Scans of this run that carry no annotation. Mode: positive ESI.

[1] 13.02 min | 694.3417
{"peaks": [[575.3684, 6], [637.2901, 12], [638.2870, 5], [638.8066, 5], [640.2748, 5], [653.3181, 100], [654.3212, 39], [654.9789, 5], [655.2310, 4], [655.3202, 54], [655.4114, 5], [656.3189, 24], [657.3164, 6], [694.3512, 3]]}

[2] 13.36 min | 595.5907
{"peaks": [[255.2378, 3], [310.3152, 3], [344.3116, 3], [345.3193, 5], [373.3580, 3], [427.4246, 3], [593.5085, 3], [595.5931, 100]]}

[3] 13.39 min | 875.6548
{"peaks": [[650.4205, 7], [866.2429, 8], [871.5869, 6], [872.6010, 9], [873.0816, 5], [873.5563, 8], [873.6308, 5], [875.6576, 100]]}

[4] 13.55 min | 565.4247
{"peaks": [[310.3009, 14], [311.3199, 6], [327.3397, 5], [562.3961, 5], [563.3607, 8], [565.4270, 100]]}

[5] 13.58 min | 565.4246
{"peaks": [[281.2974, 4], [282.2764, 5], [310.3118, 4], [319.3147, 4], [399.7908, 4], [562.3915, 4], [563.3903, 3], [563.4258, 4], [565.4269, 100]]}

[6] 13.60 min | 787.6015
{"peaks": [[122.0966, 4], [787.6072, 100]]}

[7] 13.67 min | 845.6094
{"peaks": [[108.0267, 3], [153.1712, 4], [207.1025, 4], [215.1275, 3], [235.0974, 5], [236.1015, 4], [261.0751, 4], [279.0886, 14], [280.0891, 7], [297.0953, 9], [561.3377, 4], [618.4144, 4], [673.4622, 15], [674.4739, 6], [733.4907, 14], [734.4816, 6], [785.5817, 15], [786.5871, 7], [787.6068, 5], [842.6436, 19], [843.6554, 7], [845.6091, 100]]}

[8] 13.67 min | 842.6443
{"peaks": [[189.0935, 15], [207.1043, 30], [233.0766, 12], [235.0939, 27], [279.0869, 82], [280.0896, 22], [290.1395, 17], [297.0952, 14], [298.0945, 22], [305.1739, 19], [449.2297, 16], [561.3485, 16], [562.3476, 13], [621.3615, 15], [673.4650, 47], [675.4697, 14], [733.4814, 33], [785.5919, 45], [786.6004, 12], [839.5827, 17], [840.6483, 38], [842.6418, 100]]}

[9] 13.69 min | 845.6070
{"peaks": [[182.1852, 7], [207.1037, 6], [217.0872, 9], [235.0965, 9], [279.0865, 22], [280.0888, 7], [297.0976, 15], [317.1694, 8], [449.2084, 5], [509.2369, 5], [561.3433, 11], [673.4734, 16], [675.4649, 6], [732.5236, 6], [733.4837, 7], [734.4855, 9], [785.5875, 14], [786.5980, 11], [841.6274, 6], [842.6540, 21], [843.6395, 16], [845.6113, 100]]}

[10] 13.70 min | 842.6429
{"peaks": [[135.0473, 19], [189.0973, 14], [207.1061, 30], [217.0842, 31], [235.0995, 27], [279.0861, 100], [297.0949, 27], [373.9077, 20], [449.2055, 18], [561.3356, 19], [621.3566, 18], [651.4626, 17], [673.4675, 15], [730.5120, 20], [733.4899, 33], [734.4865, 23], [781.5430, 18], [785.5979, 52], [786.5846, 33], [787.6003, 19], [840.6473, 14], [842.6440, 53]]}

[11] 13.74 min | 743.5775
{"peaks": [[222.0465, 5], [635.4318, 8], [730.0492, 5], [740.1716, 7], [740.4950, 4], [740.8420, 12], [741.1749, 7], [741.5160, 7], [743.5806, 100]]}

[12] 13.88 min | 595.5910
{"peaks": [[98.9886, 5], [149.1104, 6], [211.1329, 5], [345.3301, 5], [358.3431, 4], [373.3621, 5], [584.9805, 5], [595.5938, 100]]}

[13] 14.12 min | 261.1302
{"peaks": [[248.1277, 9], [261.1316, 100]]}

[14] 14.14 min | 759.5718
{"peaks": [[163.0787, 6], [184.0721, 6], [226.9512, 4], [423.1940, 5], [430.9109, 6], [535.3279, 8], [536.3373, 12], [537.3275, 5], [647.4424, 20], [648.4557, 15], [649.4453, 5], [693.4329, 4], [755.3942, 4], [757.4609, 5], [757.5383, 7], [757.7076, 5], [759.5722, 100]]}

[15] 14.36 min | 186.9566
{"peaks": [[69.9479, 7], [98.9610, 9], [98.9741, 9], [99.9651, 11], [101.0192, 11], [101.9420, 14], [102.9969, 28], [121.0078, 17], [125.0716, 7], [141.0215, 9], [144.9837, 12], [145.0074, 46], [146.0159, 14], [147.9804, 7], [151.0664, 7], [154.9557, 7], [163.0186, 100], [163.9402, 8], [164.0264, 12], [173.0655, 8], [177.9635, 7], [181.0272, 27]]}

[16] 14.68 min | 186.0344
{"peaks": [[60.0336, 7], [99.9694, 5], [101.0127, 6], [102.9968, 17], [107.9399, 7], [116.9775, 11], [119.0285, 7], [121.0079, 20], [138.9696, 7], [142.9614, 6], [144.0224, 8], [145.0066, 67], [145.9335, 10], [145.9542, 5], [163.0183, 100], [163.9367, 5], [164.0226, 7], [181.0274, 30]]}

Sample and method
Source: Tunicata
Instrument: Bruker Maxis qTOF
Preparation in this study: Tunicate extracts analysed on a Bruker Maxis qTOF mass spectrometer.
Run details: method: Bruker Maxis qTOF; material: tunicate extract; setting: South Africa marine collection
Dataset: South African Tunicate Collection
